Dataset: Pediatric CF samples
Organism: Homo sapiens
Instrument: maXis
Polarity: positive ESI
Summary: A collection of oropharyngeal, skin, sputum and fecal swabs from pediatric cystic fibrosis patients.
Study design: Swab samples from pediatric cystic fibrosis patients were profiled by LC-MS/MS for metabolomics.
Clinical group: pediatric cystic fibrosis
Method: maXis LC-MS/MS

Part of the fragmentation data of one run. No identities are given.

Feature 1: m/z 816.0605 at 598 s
117.0920=28,157.1237=26,175.1320=32
186.1210=15,215.1439=14,244.1646=19
273.1850=12,291.2148=14,302.2039=16
360.2502=13,409.0703=16,447.2886=30
503.3203=17,563.3710=24,564.3774=12
621.4161=19,737.5012=20,813.0751=13
813.5844=43,813.6489=26,814.0890=14
816.0548=100

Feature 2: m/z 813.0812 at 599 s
99.0795=20,115.0749=26,117.0905=69
157.1206=54,175.1311=100,186.1249=60
215.1475=28,233.1735=78,244.1630=48
273.1864=44,291.2164=51,302.2077=23
389.2547=32,425.3124=20,447.2947=35
505.3351=26,563.3734=22,621.4167=29
679.4650=24,737.5088=24,810.6045=25
813.0793=42

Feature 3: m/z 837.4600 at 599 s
117.0898=7,127.1040=6,189.1271=7
195.8017=7,233.1603=5,233.1816=5
302.2013=5,309.2769=20,311.2937=13
505.3466=8,707.4095=14,735.3925=11
780.4517=7,783.8673=5,834.5489=10
834.6731=6,835.4385=6,835.4922=9
835.5941=13,835.6499=8,835.7038=7
837.4595=100

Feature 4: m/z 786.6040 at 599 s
151.1112=6,157.1005=7,184.0737=100
185.0686=7,224.1424=6,233.1792=6
260.2375=11,309.2763=9,312.2387=6
369.2197=6,372.2415=6,563.3654=7
606.5463=13,622.4077=8,624.5623=8
783.4528=6,783.5237=10,783.5846=11
784.4697=6,784.5355=6,784.5882=6
786.6000=8

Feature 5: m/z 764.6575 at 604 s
99.0779=9,101.0956=7,117.0942=10
147.0744=7,151.1080=7,175.1298=9
184.0725=42,251.1708=7,251.2372=10
267.1802=8,282.7369=7,283.2632=100
284.2639=15,285.2530=7,325.2395=7
365.1349=14,380.7507=8,465.3740=8
613.1790=8,761.5856=8,762.4519=7
764.6555=21

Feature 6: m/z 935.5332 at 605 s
159.0988=6,161.1322=6,193.1230=6
209.1500=7,261.1507=6,269.1279=6
286.2467=7,291.2066=10,335.8454=7
405.2614=7,492.3423=6,499.2953=6
563.1915=6,617.4630=9,700.4701=6
793.4966=6,815.5505=6,931.6524=12
933.5217=54,933.6116=7,933.7085=8
935.5369=100

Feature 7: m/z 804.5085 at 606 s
115.0737=15,117.0901=16,175.1313=12
215.1662=9,233.1731=13,251.0199=23
269.0303=12,283.2631=21,291.2136=11
297.0193=10,313.0188=14,341.0132=100
359.0233=52,360.0297=24,397.0767=22
415.0877=52,416.0920=12,471.1483=35
527.2123=31,583.2787=11,795.5502=11
801.0341=10

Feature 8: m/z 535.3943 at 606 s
81.0811=9,113.0569=7,121.0658=5
163.0775=6,165.0872=5,185.1493=6
212.1754=6,251.1290=5,256.2570=5
269.2088=5,276.1607=4,282.2780=12
311.2980=5,325.1950=7,467.4003=4
517.4107=5,532.3760=7,533.3786=72
535.3993=100

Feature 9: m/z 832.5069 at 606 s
279.0853=15,309.2775=44,310.2850=14
335.1554=17,351.0738=18,367.0279=13
369.0013=14,407.1322=17,409.2197=27
435.2018=15,437.2099=10,453.1410=11
481.2032=43,482.2029=12,509.1999=14
537.2667=100,538.2722=28,583.2816=12
639.3382=79,640.3367=20,829.6329=18
830.5778=12

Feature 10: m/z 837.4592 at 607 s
117.0893=2,163.0766=1,175.1312=1
177.1082=2,233.1718=2,309.2782=8
310.2812=3,311.2873=2,365.2002=2
491.3755=2,537.2618=1,538.2755=2
725.3449=2,738.5168=1,781.3985=6
782.3967=2,833.5999=1,834.4652=2
834.7155=2,835.4763=18,835.5732=3
837.4601=100

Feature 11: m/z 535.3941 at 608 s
109.0619=7,109.1000=8,118.0939=6
151.1085=6,199.0941=5,209.1322=4
211.1687=15,249.1039=6,251.1244=5
259.1401=5,263.1340=6,278.1412=5
278.2804=5,313.2317=6,344.2333=5
399.2892=4,419.0105=5,430.2552=6
532.4003=6,533.3752=57,535.3932=100

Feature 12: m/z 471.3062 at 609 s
81.0692=6,109.0766=5,115.0760=5
123.0797=8,149.0683=7,151.0783=7
199.1098=8,203.1876=8,214.1788=4
234.1790=6,275.2644=6,380.2993=4
415.4294=5,451.3398=5,468.3780=10
469.3894=13,471.3052=100

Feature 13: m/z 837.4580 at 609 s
137.1132=1,233.1733=1,291.2260=1
309.2786=6,310.2851=1,311.2872=1
409.2187=1,421.3487=1,538.2735=3
539.2804=1,641.3545=1,677.5070=1
781.3980=5,782.4044=2,833.5925=2
833.6691=1,834.5897=2,834.6970=2
835.4821=14,835.6277=1,835.6933=2
837.4582=100

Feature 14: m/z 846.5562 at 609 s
355.0280=100,356.0261=6,373.0391=10
393.0768=5,409.0744=4,411.0906=33
412.0876=5,415.3260=4,423.1931=5
429.1073=10,430.1061=6,467.1573=10
485.1669=14,486.1681=6,541.2302=13
597.2658=4,659.3618=5,727.4242=7
843.6009=11,843.6676=6,844.5790=13
844.6321=8

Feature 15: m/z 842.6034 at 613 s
117.0912=51,157.1240=35,175.1326=70
186.1239=23,215.1423=59,233.1731=100
244.1637=42,273.1861=26,291.2174=55
331.2146=27,407.3022=24,447.2938=49
505.3331=23,621.4212=22,737.4952=23
839.4596=49,839.5620=29,839.6461=43
840.1320=30,840.5618=28,840.6550=31
842.6086=85

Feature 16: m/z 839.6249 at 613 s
115.0734=18,117.0919=19,157.1184=16
175.1326=38,215.1424=16,233.1747=41
244.1590=10,273.1890=22,291.2173=23
331.2337=10,349.2583=14,389.2531=13
407.2964=24,447.3068=10,465.3377=14
523.3763=10,679.4554=17,737.5062=12
837.4614=100,837.5366=16,837.5949=15
837.7287=12

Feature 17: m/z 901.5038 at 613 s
100.1097=2,127.0723=2,187.1060=3
219.1452=2,247.2518=2,376.9959=3
377.9956=2,395.3904=2,403.0628=4
411.0963=2,437.0802=2,490.1162=2
521.4493=2,543.3607=2,583.3720=3
585.4323=2,636.3540=4,709.4070=3
897.7386=4,899.4976=2,899.5955=5
901.5074=100

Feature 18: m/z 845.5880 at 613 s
117.0899=31,157.1190=39,175.1303=34
186.1247=30,215.1417=18,233.1730=37
273.1816=26,273.6944=23,360.2501=19
389.2480=23,447.2936=27,505.3250=21
563.3770=25,621.4146=28,679.4576=32
795.5434=24,842.0984=31,842.6104=35
843.0974=43,843.5524=24,843.6089=28
845.5897=100

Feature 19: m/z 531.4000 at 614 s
105.0672=5,112.0783=4,119.0868=4
121.0658=5,122.0698=5,127.0938=6
134.9982=6,163.1073=6,177.0276=5
187.1160=5,200.1553=5,203.1076=6
233.1156=7,249.0969=7,261.1404=6
262.1436=4,273.1353=4,275.1602=100
276.1659=21,365.2343=5,528.4076=4
529.3960=7

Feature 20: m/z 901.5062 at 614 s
101.0938=2,109.1040=3,199.1682=2
223.0953=2,233.1720=3,365.1885=2
419.0492=2,471.3053=3,473.3825=2
503.2715=3,545.3623=2,559.3809=2
635.3406=2,681.3911=2,807.4620=2
845.4283=3,847.4565=3,851.0159=2
898.5359=2,898.6523=4,899.6154=8
901.5046=100

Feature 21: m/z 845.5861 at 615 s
117.0901=15,157.1220=16,175.1342=27
186.1236=43,233.1744=23,273.1866=28
302.2040=24,331.2101=15,389.2493=22
447.2943=40,505.3348=16,563.3770=21
621.4163=27,622.4142=13,679.4485=16
795.5412=15,796.5422=16,842.1068=35
842.6005=26,843.1008=24,843.6043=35
845.5842=100

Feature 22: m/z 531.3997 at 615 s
109.0990=4,120.9622=3,142.9325=3
147.1131=3,173.1376=3,191.1105=4
193.1262=4,210.0880=5,225.1130=5
246.1224=5,262.1501=3,275.1603=100
276.1659=16,376.3143=4,378.3508=4
393.2021=3,413.3444=4,415.3373=5
529.3815=4

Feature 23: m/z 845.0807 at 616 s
117.0911=12,175.1322=14,186.1228=29
215.1436=18,233.1727=12,244.1641=18
251.1856=9,273.1856=14,302.2062=8
331.2220=9,389.2495=17,447.2908=15
505.3342=23,563.3739=14,621.4202=12
679.4557=13,737.5075=9,738.4966=8
842.0969=25,842.6010=43,843.1084=16
845.0832=100

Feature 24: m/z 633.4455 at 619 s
137.0989=9,139.0711=9,139.1105=9
163.0675=11,163.1119=10,177.1320=10
195.0615=10,211.1023=25,244.9120=12
263.1922=9,267.1345=9,311.2921=11
319.1845=9,366.1345=9,423.2968=10
442.2533=11,576.4318=12,630.4969=18
630.5344=16,631.4073=19,631.4528=22
633.4396=100

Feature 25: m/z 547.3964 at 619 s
93.0668=8,119.0758=5,136.0767=6
149.0909=7,159.1145=7,209.1105=6
241.1611=5,261.0992=5,263.1639=10
275.1264=5,282.2810=5,289.1748=5
291.1561=7,291.1965=5,300.1992=5
337.0753=7,337.1017=8,338.1241=5
455.3336=6,505.3179=5,545.3848=13
547.3965=100

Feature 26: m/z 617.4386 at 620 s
89.0546=10,121.1021=7,195.0999=7
204.1027=8,205.9661=9,231.1725=8
251.1133=8,261.1425=8,283.2588=14
284.2641=7,291.1573=8,311.2923=12
312.2907=11,319.1836=9,333.1689=40
335.1929=24,397.3337=9,428.3714=7
459.3535=8,571.4351=7,615.4151=32
617.4358=100

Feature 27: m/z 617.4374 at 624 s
103.0716=3,124.0888=4,151.0847=3
218.1089=3,223.0919=4,261.1476=5
269.2451=6,270.2489=3,283.2602=7
311.2935=5,333.1674=35,334.1656=10
335.1846=10,359.1798=5,361.2019=4
373.3541=3,460.3633=3,503.3662=3
562.4317=3,614.4471=3,615.4151=12
617.4400=100

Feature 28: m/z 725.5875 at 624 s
117.0976=5,199.1683=7,201.1295=5
207.1388=8,209.1200=7,274.1957=6
283.2619=10,284.2643=7,321.6992=5
338.0988=5,389.2497=7,410.2606=7
438.3034=5,447.3059=6,496.3341=9
505.3345=10,506.3512=8,517.3813=6
622.4272=6,679.4463=11,723.5938=7
725.5902=100

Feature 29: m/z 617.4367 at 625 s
109.1053=3,142.9293=3,195.0975=3
261.1349=2,283.2624=7,291.1614=4
303.1192=2,311.2911=6,331.1557=5
332.1567=3,333.1653=38,333.2573=3
334.1696=7,335.1793=9,383.3429=2
475.3461=3,614.4718=2,615.4110=9
615.4807=4,615.5314=2,615.5792=3
617.4355=100

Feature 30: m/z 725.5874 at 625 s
109.1026=8,117.0915=10,133.0864=7
177.1117=8,189.0630=7,191.1416=9
199.1667=8,283.2614=21,337.1039=8
387.2524=6,389.2494=6,437.2735=7
438.8581=7,563.3804=7,622.4276=11
657.4388=9,679.4564=17,680.4749=10
723.4883=12,723.5521=18,723.6423=8
725.5865=100

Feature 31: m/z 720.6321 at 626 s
99.0802=10,117.0936=7,159.1411=9
175.1306=11,193.1211=7,233.1734=19
234.1768=6,275.2043=8,283.2605=100
284.2664=13,291.2146=9,293.2041=7
411.3549=8,417.3326=6,427.2859=6
505.3427=7,616.4604=8,621.4157=7
679.4637=10,717.4918=24,718.5087=13
720.6291=40

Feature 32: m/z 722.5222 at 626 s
115.0745=15,117.0951=8,133.0863=9
175.1292=10,215.1682=8,227.8023=5
233.1760=7,283.2620=100,284.2622=14
331.2310=8,349.2594=13,377.3246=7
411.3567=6,447.3033=6,465.3764=8
466.3039=6,506.3255=8,564.3780=6
703.6053=8,719.5096=11,720.5273=28
720.6277=50

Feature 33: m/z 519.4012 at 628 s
127.0667=6,131.0929=8,153.1260=6
171.1396=13,177.1209=6,181.0800=6
199.1727=8,207.1004=6,233.1180=27
234.1202=10,235.1300=100,255.2300=6
261.1425=10,262.1402=10,281.1519=6
383.2784=9,501.4075=8,502.3903=6
516.2857=9,516.3782=10,517.3928=23
519.4035=25

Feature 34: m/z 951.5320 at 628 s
179.1008=8,193.1329=8,233.1182=6
307.2600=7,345.2509=6,385.3068=7
483.0722=6,488.3401=6,577.5081=6
604.0482=6,637.5281=6,837.6321=7
864.1512=6,884.6058=7,887.5680=14
909.5635=7,947.6039=6,948.8024=6
949.5448=19,949.6420=11,949.7310=6
951.5295=100

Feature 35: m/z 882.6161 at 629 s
109.0293=10,111.1166=7,133.0865=7
145.0445=15,167.1861=6,207.2112=9
208.2085=7,225.2189=19,279.1931=7
299.2583=8,309.2815=12,310.2861=6
351.2666=6,369.2621=83,370.2654=17
387.2731=100,388.2796=11,845.0983=7
878.5144=7,879.5121=6,879.6542=13
879.7055=8

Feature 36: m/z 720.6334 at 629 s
87.0441=6,115.0762=11,116.0775=6
157.1244=11,175.1300=15,176.1455=6
233.1729=7,283.2625=100,284.2676=19
285.2641=11,291.2205=10,311.2163=6
315.2881=6,389.2499=8,447.2845=7
467.3086=6,563.3747=7,679.4501=10
680.4641=6,717.4969=17,718.4902=21
720.6319=27

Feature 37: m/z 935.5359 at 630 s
365.0248=3,395.0251=8,397.0215=4
413.0291=11,414.0518=3,469.0930=14
523.1330=4,525.1615=9,539.2803=4
655.2966=5,711.3548=6,845.5883=3
862.4514=3,879.4915=3,910.1100=3
931.6944=3,931.7462=4,932.6322=5
932.7196=4,933.5430=8,933.6685=8
935.5332=100

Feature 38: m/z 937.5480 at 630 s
289.2133=2,307.2669=2,309.2826=2
336.1500=2,337.1032=2,368.0395=2
372.2560=2,395.0220=3,413.0415=2
414.0362=3,438.3800=2,452.0952=2
469.1013=2,470.1017=6,526.1825=2
767.4084=2,879.4737=2,881.5056=2
882.5147=2,935.5348=54,935.7151=2
937.5478=100

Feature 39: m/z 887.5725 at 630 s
105.0257=2,123.0487=3,131.0853=2
145.0497=3,145.0852=2,175.1228=2
191.1409=2,233.1786=3,262.2479=2
369.2692=2,370.2686=4,387.2768=6
388.2738=6,477.3520=2,543.2653=4
577.4113=2,883.5996=3,884.6009=6
884.6877=5,885.6014=9,886.0000=2
887.5712=100

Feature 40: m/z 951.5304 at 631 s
161.0969=4,167.0655=4,175.1303=4
209.1627=5,244.1662=4,309.2839=4
338.1210=3,338.2368=4,439.1932=4
465.3865=4,511.3731=3,605.5152=4
677.4449=3,859.5565=3,887.5698=16
947.5228=5,947.6331=6,949.5591=8
949.6219=5,949.6807=5,949.7720=5
951.5325=100

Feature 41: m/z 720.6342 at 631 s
115.0795=6,117.0916=19,157.1234=17
175.1303=12,233.1735=7,273.1837=8
283.2624=100,284.2641=27,291.2159=15
327.3061=7,447.2917=16,465.3752=12
467.3089=6,467.8019=7,483.3545=11
505.3329=17,563.3629=8,621.4262=9
717.4903=39,718.4921=12,718.5301=11
720.6342=71

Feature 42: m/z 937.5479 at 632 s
395.0217=3,413.0287=2,414.0419=2
469.0981=2,526.1674=1,767.4207=3
879.4738=1,935.5329=36,937.5473=100

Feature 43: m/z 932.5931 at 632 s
347.0030=13,393.0109=40,395.0223=84
396.0251=15,411.0219=40,413.0323=97
414.0401=27,449.0749=13,451.0885=12
467.0820=38,468.0903=12,469.0969=73
470.1003=15,523.1420=34,525.1594=100
579.2045=29,581.2181=36,582.2208=16
655.2972=26,709.3358=13,711.3495=16
841.4929=20

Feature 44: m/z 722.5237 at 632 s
117.0911=6,166.1270=5,175.1375=9
186.1242=9,199.1682=12,209.1166=6
233.1726=8,247.8282=7,283.2625=100
283.3226=6,284.2648=17,293.2020=6
368.2593=6,389.2501=6,447.2883=8
505.3382=7,563.3695=6,622.3489=7
719.5046=14,720.5372=8,720.6339=43
722.5342=7

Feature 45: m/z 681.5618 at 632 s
153.0995=5,165.1667=5,177.0894=6
199.1699=16,205.1230=5,227.1322=9
229.1427=5,271.1105=5,337.1031=32
338.1114=16,359.0317=6,365.1352=62
366.1370=21,399.2137=8,459.2629=5
485.3665=5,535.3820=5,678.6063=8
679.4828=15,679.5331=7,679.5873=10
681.5654=100

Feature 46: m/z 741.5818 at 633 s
107.0827=13,134.0931=11,159.1139=7
227.1546=8,235.0418=10,249.1476=8
255.2276=11,316.1308=8,345.1719=9
355.0790=8,365.1102=7,385.2050=9
398.3814=7,430.2534=7,485.2755=8
492.3239=9,579.4487=10,677.6376=8
738.5484=7,739.4949=12,739.5806=25
741.5880=100

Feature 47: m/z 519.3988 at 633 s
93.0712=3,153.1366=3,166.1277=4
217.1202=5,233.1160=12,234.1239=4
235.1284=100,236.1334=9,237.1435=5
246.1807=3,502.3889=4,502.4489=8
517.3776=12,519.4025=23

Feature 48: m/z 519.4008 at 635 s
105.0785=3,233.1131=4,235.1288=100
235.1846=3,236.1342=11,517.3922=4

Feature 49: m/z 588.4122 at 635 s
117.0917=59,157.1217=48,175.1339=30
233.1761=31,301.1342=24,303.1864=20
307.1867=100,313.1935=18,317.1718=45
389.2618=27,409.2729=20,439.7910=18
447.2930=79,448.2982=22,503.3179=30
505.3135=19,519.4006=26,561.3540=19
563.3747=38,585.4130=26,585.4608=20
586.4374=26

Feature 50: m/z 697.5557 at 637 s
141.0917=6,151.1155=11,205.1206=5
208.1425=5,209.0808=5,229.1587=8
239.1670=8,249.1872=5,262.2593=9
267.1705=6,319.1094=5,359.2355=6
417.2193=6,563.4199=5,611.4046=5
641.5029=5,678.6097=5,693.6154=5
694.5268=20,695.4835=6,695.5489=22
697.5609=100

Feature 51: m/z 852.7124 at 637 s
117.0899=14,127.1506=6,175.1333=6
215.1579=7,227.2316=7,283.2631=100
283.3214=5,284.2664=17,291.2096=9
349.2481=6,389.2578=6,421.2072=5
461.2661=8,503.2944=6,547.5363=6
599.4222=5,848.6782=5,849.5639=8
849.7060=10,850.5732=8,850.7092=8
852.7056=47

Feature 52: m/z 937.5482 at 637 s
117.0934=2,197.1617=1,235.0792=1
307.2563=2,386.2805=1,395.0200=3
396.0286=2,413.0292=3,414.0403=1
469.0921=1,470.0980=1,471.0966=1
501.2891=1,525.1530=2,572.3320=1
582.2242=1,903.7054=1,921.5698=1
925.4896=1,935.5322=9,935.6909=2
937.5468=100

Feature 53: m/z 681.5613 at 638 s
159.1154=5,185.1525=4,199.1670=20
200.1728=6,227.1920=6,267.1553=5
285.2706=6,323.1861=4,337.1027=34
338.1027=7,359.0283=4,365.1342=78
366.1392=15,367.1467=4,395.2924=7
401.2362=5,427.2408=6,617.3968=4
679.4462=5,679.5500=8,679.6057=5
681.5640=100

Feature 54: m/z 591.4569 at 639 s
101.0216=7,149.0590=7,181.0785=8
305.1703=11,307.1877=100,308.1884=15
319.1867=24,331.2104=14,380.7419=10
381.3391=6,389.2469=16,408.2812=6
409.2729=15,447.2920=17,458.3192=7
496.3260=6,505.3249=6,545.3656=7
563.3693=10,588.5449=12,589.4392=25
589.7159=10

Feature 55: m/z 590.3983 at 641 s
115.0722=15,157.1222=12,175.1320=10
199.1706=21,233.1764=14,307.1875=15
331.2074=14,351.2158=15,380.2418=11
385.2992=11,389.2498=25,409.2739=9
429.2870=12,447.2923=36,496.3208=10
505.3328=21,564.3903=15,587.4349=10
587.5498=45,588.4244=9,588.5491=26
590.3959=100

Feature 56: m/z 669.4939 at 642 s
89.0585=11,163.1157=9,171.1153=15
199.1268=10,199.1482=11,233.2229=9
241.1566=15,261.2230=10,263.2377=11
267.1163=10,325.1953=10,359.2277=10
365.1348=23,366.1400=12,367.2071=11
377.2251=9,387.2119=11,387.2597=13
415.3095=10,666.4752=9,667.5161=32
669.4890=100

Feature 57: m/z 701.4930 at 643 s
151.1126=9,161.1001=8,175.1148=7
261.1440=9,289.1009=9,309.2807=39
310.2783=7,311.2941=19,317.1704=11
319.1877=9,361.2478=9,415.2077=9
417.2200=10,545.4048=8,561.4004=9
630.4487=11,697.5458=14,698.4799=13
698.5622=9,699.4811=16,699.5390=13
701.4913=100

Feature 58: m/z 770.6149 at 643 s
123.0894=9,123.1144=10,165.0919=10
195.0029=10,219.1171=8,226.9493=13
263.1516=9,293.2032=11,297.2732=8
307.2527=8,396.3642=9,410.3890=8
459.3092=9,488.3043=8,602.4357=9
703.5057=9,767.5226=14,767.5832=24
767.6336=14,768.5310=9,768.5814=15
770.6231=100

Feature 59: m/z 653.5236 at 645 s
133.0976=5,139.1115=5,147.1174=6
151.1125=8,153.0903=10,183.0963=5
209.1162=9,223.1305=14,241.1050=10
261.1480=12,267.1538=6,279.1577=6
282.2838=9,292.2555=5,337.1028=100
338.1127=11,361.2380=9,401.2266=15
411.3569=31,412.3715=6,651.5125=17
653.5297=58

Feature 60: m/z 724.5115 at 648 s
117.0896=69,157.1228=89,175.1332=100
233.1712=61,244.1658=32,273.1891=32
283.2606=93,284.2662=71,291.2144=41
380.2508=37,389.2483=41,409.2635=41
447.2909=46,448.3007=44,467.3132=34
496.8340=54,505.3442=39,563.3726=58
621.4191=91,679.4619=51,721.5666=34
722.5438=56

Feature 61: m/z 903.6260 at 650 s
117.0896=27,157.1052=17,159.1390=19
233.1715=23,234.1727=18,244.1662=24
273.1842=22,447.3022=16,505.3406=25
563.3737=17,563.4219=16,619.4020=20
621.4109=23,679.4608=21,737.5107=21
853.5887=16,899.6328=19,900.1521=42
900.6527=59,901.1490=59,901.6219=60
903.6321=100

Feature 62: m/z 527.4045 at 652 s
133.0837=4,133.1003=10,135.1251=5
156.0891=6,163.1122=5,177.1234=13
200.1206=7,243.1339=100,244.1394=13
245.1120=6,252.2681=8,273.1501=7
283.2638=5,284.2932=7,305.1556=5
405.3430=6,426.4405=4,512.4205=5
525.2816=5,525.3525=8,525.4121=21
527.4098=74

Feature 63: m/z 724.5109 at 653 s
115.0780=20,117.0904=15,157.1216=35
175.1314=20,186.1250=18,233.1726=18
273.1851=26,283.2609=100,284.2697=18
389.2535=21,427.2939=19,447.2982=34
505.3293=29,563.3743=32,612.4108=18
621.4190=29,622.4406=22,679.4521=27
720.6312=21,721.6368=38,722.5435=40
724.5049=20
